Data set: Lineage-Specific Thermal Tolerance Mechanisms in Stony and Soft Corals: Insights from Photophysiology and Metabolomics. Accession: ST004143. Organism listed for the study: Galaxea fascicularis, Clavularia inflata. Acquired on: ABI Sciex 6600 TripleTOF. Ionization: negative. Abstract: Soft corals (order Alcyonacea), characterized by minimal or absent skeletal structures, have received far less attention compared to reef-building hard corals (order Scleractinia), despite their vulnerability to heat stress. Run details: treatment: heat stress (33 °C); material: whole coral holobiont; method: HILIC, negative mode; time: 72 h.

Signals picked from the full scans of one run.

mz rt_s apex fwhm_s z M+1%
116.928 2 5.8e4 24 - -
248.974 20 1.8e6 23 - -
282.069 22 1.9e5 4 2 27
283.068 22 1.5e5 4 2 25
456.226 23 8.2e4 3 2 49
235.073 23 4.4e6 3 1 12
666.058 23 2.3e6 3 1 49
216.032 23 1.2e6 3 1 11
148.952 23 6.9e5 3 1 2
293.077 23 2.5e5 3 1 18
221.055 23 1.9e5 3 1 13
376.113 23 1.9e5 3 1 22
407.114 23 1.4e5 3 1 25
137.035 23 1.4e5 3 - -
664.064 23 1.3e5 3 1 36
199.017 23 1.3e5 3 1 7
143.003 23 1.2e5 3 - -
212.055 23 1.1e5 3 1 12
633.400 23 1.1e5 3 1 30
171.022 23 8.2e4 3 - -
475.126 23 6.7e4 2 - -
611.199 23 6.3e4 3 1 38
514.143 23 5.7e4 3 1 28
363.117 23 5.6e4 3 - -
169.006 23 5.2e4 3 - -
269.077 23 4.7e4 3 1 12
547.401 24 1.8e6 3 1 34
519.369 24 1.2e6 3 1 32
591.425 24 8.1e5 3 1 34
563.394 24 5.5e5 3 1 35
391.112 24 4.2e5 4 1 23
575.430 24 3.6e5 3 1 31
635.451 24 2.7e5 3 1 37
545.383 24 2.0e5 3 1 34
476.163 24 1.9e5 3 1 28
692.117 24 1.7e5 3 1 50
525.321 24 1.7e5 3 1 26
265.082 24 1.4e5 2 - -
619.454 24 1.4e5 3 - -
486.157 24 1.3e5 3 - -
